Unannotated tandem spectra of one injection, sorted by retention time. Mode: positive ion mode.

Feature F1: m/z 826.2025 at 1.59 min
m_z <- c(448.6587, 467.7078, 468.6871, 498.2398, 498.7015, 538.9135, 583.7658, 600.7976, 601.7394, 609.7429, 627.7920, 628.7958, 643.7294, 644.8022, 645.8313, 646.8340, 647.8314, 649.9531, 666.3973, 667.3317, 746.2331, 746.6175)
rel_int <- c(10, 13, 7, 4, 8, 5, 5, 4, 8, 10, 29, 16, 5, 14, 100, 77, 23, 5, 4, 5, 5, 4)

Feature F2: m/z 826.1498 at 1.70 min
m_z <- c(448.7038, 468.7744, 498.0898, 535.8981, 583.7054, 584.5316, 601.7924, 602.9072, 609.7545, 627.8087, 629.7523, 644.7994, 645.8161, 646.7963, 647.7923, 648.9050, 651.1467, 664.6063, 670.7706, 727.1795, 746.8831, 809.0859)
rel_int <- c(12, 11, 7, 5, 19, 6, 5, 7, 8, 31, 6, 26, 67, 100, 18, 8, 6, 6, 11, 7, 6, 6)

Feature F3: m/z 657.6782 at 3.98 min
m_z <- c(485.9657, 486.9799, 503.8969, 621.0979, 622.1138, 623.1194, 639.0816, 639.2507, 640.0815, 641.0803)
rel_int <- c(13, 6, 7, 14, 9, 5, 100, 18, 44, 9)

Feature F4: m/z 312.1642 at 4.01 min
m_z <- c(144.9789, 160.0529, 174.9277, 176.9747, 187.9086, 189.0212, 191.9905, 218.0350, 266.9592, 279.9362, 282.8343, 284.0229, 295.0531)
rel_int <- c(46, 4, 4, 100, 18, 6, 11, 9, 4, 7, 5, 4, 11)

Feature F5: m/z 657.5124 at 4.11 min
m_z <- c(311.8629, 348.0220, 431.7742, 485.8030, 486.0666, 487.1473, 487.9542, 503.9857, 513.9594, 520.9906, 525.7405, 567.8662, 595.9612, 620.9037, 621.1384, 621.9031, 622.1707, 635.9592, 638.0231, 639.1127, 640.1424, 640.9326)
rel_int <- c(11, 5, 4, 18, 6, 7, 6, 8, 7, 6, 8, 5, 6, 13, 19, 4, 15, 7, 4, 100, 33, 5)

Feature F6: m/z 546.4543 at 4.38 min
m_z <- c(443.8225, 473.9285, 501.9493, 502.8861, 503.0238, 527.9717, 528.9392)
rel_int <- c(5, 4, 51, 23, 6, 100, 49)

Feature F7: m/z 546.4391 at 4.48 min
m_z <- c(291.0829, 483.1790, 483.9901, 485.9593, 501.0528, 501.4269, 507.4597, 528.1469, 528.8970, 529.2115, 530.0210)
rel_int <- c(16, 41, 24, 98, 53, 15, 69, 66, 43, 100, 23)

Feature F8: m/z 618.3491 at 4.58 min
m_z <- c(264.8656, 296.8784, 297.9454, 356.8867, 357.8048, 363.0528, 363.7718, 398.1153, 423.1151, 478.9746, 481.0226, 482.0574, 487.9157, 488.0786, 488.9436, 489.9600, 548.9930, 600.2720)
rel_int <- c(6, 10, 6, 33, 5, 7, 12, 8, 6, 10, 100, 25, 43, 29, 34, 5, 5, 9)

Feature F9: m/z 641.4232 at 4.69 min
m_z <- c(485.9780, 487.9721, 489.0481, 623.1283, 624.1392)
rel_int <- c(8, 12, 7, 100, 33)

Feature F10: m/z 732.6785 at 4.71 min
m_z <- c(282.9907, 335.0536, 399.9910, 405.9909, 449.8967, 565.8973, 577.1470, 579.0524, 588.0877, 624.0600, 629.2104, 631.1468, 650.3049, 653.7725, 689.2017, 695.8975, 699.2097, 714.3072, 714.6733, 715.2908, 715.4595, 716.3339)
rel_int <- c(5, 6, 4, 6, 4, 6, 7, 6, 4, 4, 4, 4, 4, 4, 4, 7, 4, 100, 5, 30, 10, 28)

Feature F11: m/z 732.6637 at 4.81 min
m_z <- c(317.0531, 322.7402, 377.8656, 441.8654, 466.9284, 467.8659, 574.2603, 596.1470, 601.0588, 601.2150, 602.2720, 623.1154, 632.0726, 672.0551, 688.2134, 711.8348, 713.0438, 714.0953, 714.3707, 715.0669, 715.3900, 716.3370)
rel_int <- c(26, 22, 29, 40, 20, 20, 31, 35, 53, 32, 28, 34, 24, 34, 27, 28, 26, 100, 34, 45, 29, 34)

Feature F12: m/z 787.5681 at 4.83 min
m_z <- c(356.8976, 362.9308, 363.9234, 384.9593, 449.9061, 455.9597, 459.8777, 488.0833, 488.9242, 491.9286, 531.9280, 605.3994, 619.3028, 622.1497, 625.1655, 626.0955, 650.1044, 651.1392, 698.0219, 751.0158, 768.1674, 769.2343)
rel_int <- c(7, 6, 8, 8, 7, 5, 6, 13, 6, 8, 6, 5, 5, 15, 18, 10, 100, 29, 6, 9, 9, 10)

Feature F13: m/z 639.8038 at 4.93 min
m_z <- c(295.9348, 322.9523, 350.8371, 352.0271, 429.0135, 430.9529, 452.0053, 453.8721, 455.9824, 477.9008, 478.1225, 485.9292, 486.9517, 487.9382, 497.9411, 504.0269, 505.0683, 565.1254, 589.0415, 621.1069, 622.1249, 623.0713)
rel_int <- c(21, 6, 14, 10, 8, 8, 8, 7, 6, 7, 7, 61, 27, 47, 8, 52, 18, 9, 15, 100, 31, 33)

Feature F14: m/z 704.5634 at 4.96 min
m_z <- c(344.9930, 364.7717, 378.0757, 379.1760, 396.0815, 450.8344, 479.8342, 509.8658, 512.0430, 523.9598, 558.2975, 559.2822, 560.0826, 560.2934, 562.0530, 569.0479, 656.1780, 667.1155, 684.8236, 686.1140, 688.2618, 688.5336)
rel_int <- c(26, 20, 32, 27, 20, 22, 25, 22, 23, 26, 47, 20, 22, 100, 20, 35, 21, 20, 46, 46, 44, 20)

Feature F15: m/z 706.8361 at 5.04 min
m_z <- c(380.1951, 398.1852, 399.1746, 560.2830, 561.2765, 562.2700)
rel_int <- c(5, 37, 11, 100, 39, 8)

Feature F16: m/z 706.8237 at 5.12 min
m_z <- c(380.1791, 398.1196, 399.1028, 560.2454, 561.2390, 562.2096)
rel_int <- c(6, 31, 12, 100, 44, 6)

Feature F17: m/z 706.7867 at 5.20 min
m_z <- c(380.1484, 398.1471, 399.1193, 560.2590, 561.2686, 562.3008)
rel_int <- c(6, 34, 9, 100, 43, 6)

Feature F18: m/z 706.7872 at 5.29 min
m_z <- c(398.1425, 399.0941, 560.2557, 561.2665, 562.2845)
rel_int <- c(41, 14, 100, 48, 14)

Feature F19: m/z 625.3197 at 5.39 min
m_z <- c(363.8617, 459.9829, 461.9854, 487.9929, 488.9594, 489.9601)
rel_int <- c(11, 10, 12, 100, 25, 5)

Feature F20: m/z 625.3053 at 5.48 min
m_z <- c(172.9921, 313.8705, 338.0262, 351.8370, 363.8254, 364.0185, 368.0213, 369.9315, 412.9589, 432.9542, 461.0114, 462.1335, 487.5220, 487.9899, 488.9424, 489.9595, 544.9283, 563.9911, 565.0218)
rel_int <- c(9, 7, 5, 13, 5, 16, 4, 4, 4, 5, 5, 8, 7, 100, 70, 6, 11, 8, 8)

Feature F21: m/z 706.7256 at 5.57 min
m_z <- c(398.0949, 401.0844, 443.0881, 444.9709, 458.1156, 459.8030, 494.0216, 552.0219, 560.2557, 560.5638, 561.0590, 561.2786, 561.4905, 573.9282, 588.7463, 661.1155, 674.2715, 676.0877, 686.0378, 687.1557, 689.3073, 689.9960)
rel_int <- c(21, 13, 27, 11, 13, 14, 22, 17, 100, 18, 34, 29, 16, 17, 42, 20, 19, 14, 14, 23, 15, 19)

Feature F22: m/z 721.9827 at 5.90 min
m_z <- c(210.9439, 212.9949, 229.0187, 235.0679, 236.9078, 248.9897, 251.0081, 253.0712, 279.1089, 297.0105, 359.8970, 377.0836, 379.0207, 395.1267, 396.1309, 413.0949, 557.1329, 575.2076, 576.2622, 703.3253, 704.3549, 705.2747)
rel_int <- c(9, 16, 7, 7, 6, 7, 22, 6, 9, 25, 7, 21, 7, 32, 11, 26, 7, 16, 10, 100, 44, 14)

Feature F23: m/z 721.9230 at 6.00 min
m_z <- c(239.0216, 255.0740, 263.0533, 271.0988, 297.1782, 377.0276, 378.0216, 394.1467, 394.9872, 396.0855, 397.0527, 413.1296, 415.1264, 455.0216, 525.0222, 559.4329, 677.2419, 703.2901, 703.5385, 704.4318, 705.5192, 705.7827)
rel_int <- c(23, 29, 22, 23, 24, 100, 25, 23, 45, 25, 79, 24, 52, 25, 28, 31, 63, 89, 24, 76, 30, 27)

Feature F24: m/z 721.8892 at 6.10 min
m_z <- c(212.8888, 222.8344, 237.0530, 269.8966, 296.9593, 377.0952, 379.0846, 402.9280, 436.9594, 496.7735, 541.0540, 542.0536, 562.9894, 575.3084, 596.0846, 608.0224, 662.0532, 665.3970, 678.1160, 702.1130, 703.3990, 705.1165)
rel_int <- c(56, 28, 40, 35, 38, 62, 41, 29, 35, 28, 42, 28, 40, 37, 29, 48, 30, 83, 36, 68, 100, 34)

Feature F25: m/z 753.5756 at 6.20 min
m_z <- c(253.0363, 271.1159, 309.1163, 393.8654, 409.0963, 426.7617, 427.0301, 428.0315, 440.7184, 445.0710, 496.7404, 552.8654, 561.2094, 579.1209, 606.1694, 607.1230, 607.3232, 608.1984, 609.3374, 711.3032, 716.2363, 736.0205)
rel_int <- c(30, 26, 15, 14, 12, 14, 18, 19, 13, 87, 15, 17, 13, 24, 26, 100, 22, 37, 18, 16, 13, 17)

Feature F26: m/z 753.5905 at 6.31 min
m_z <- c(277.9281, 311.8648, 350.0842, 409.0663, 409.9908, 422.1783, 445.1639, 457.1784, 558.0165, 579.0391, 581.1469, 585.1466, 597.3033, 606.8675, 607.3245, 635.8970, 694.4286, 707.4283, 734.3052, 735.1730, 736.3052, 737.1766)
rel_int <- c(48, 28, 48, 59, 64, 53, 42, 33, 39, 56, 31, 57, 29, 31, 38, 45, 31, 52, 53, 35, 100, 41)

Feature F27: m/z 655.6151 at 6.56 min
m_z <- c(523.0679, 537.1223, 577.1154, 582.1622, 583.1600, 595.1747, 596.1659, 597.1599, 598.1775, 637.1807, 638.2311, 639.1582)
rel_int <- c(8, 6, 5, 15, 10, 16, 100, 40, 9, 46, 17, 4)

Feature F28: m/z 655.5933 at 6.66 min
m_z <- c(460.1469, 523.0377, 537.1691, 549.9907, 565.1389, 577.1609, 579.0845, 582.1432, 583.0803, 584.0544, 595.1159, 596.1311, 597.1221, 598.1505, 600.0219, 613.1469, 619.1476, 637.1742, 638.1985)
rel_int <- c(4, 8, 11, 4, 5, 5, 6, 11, 7, 7, 16, 100, 61, 17, 4, 4, 5, 37, 10)

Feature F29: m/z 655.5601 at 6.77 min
m_z <- c(291.0218, 420.9940, 436.8649, 490.2529, 523.1473, 528.9293, 547.0222, 566.0849, 569.9281, 577.1814, 582.1681, 583.0692, 583.3126, 595.0848, 596.1009, 597.2121, 598.1617, 611.2096, 637.0285, 637.2337, 638.1804, 639.2097)
rel_int <- c(14, 33, 12, 16, 13, 24, 16, 13, 14, 12, 80, 20, 22, 22, 100, 58, 67, 8, 28, 34, 23, 25)

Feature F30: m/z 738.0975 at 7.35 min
m_z <- c(272.9555, 313.0947, 381.0736, 395.1590, 411.0418, 412.0724, 429.0692, 430.0594, 431.1223, 591.2014, 592.1958, 703.3245, 719.3333, 721.3935)
rel_int <- c(4, 6, 9, 6, 26, 7, 100, 28, 5, 55, 12, 13, 10, 6)

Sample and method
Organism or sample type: Fungi
Acquired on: amaZon X
Preparation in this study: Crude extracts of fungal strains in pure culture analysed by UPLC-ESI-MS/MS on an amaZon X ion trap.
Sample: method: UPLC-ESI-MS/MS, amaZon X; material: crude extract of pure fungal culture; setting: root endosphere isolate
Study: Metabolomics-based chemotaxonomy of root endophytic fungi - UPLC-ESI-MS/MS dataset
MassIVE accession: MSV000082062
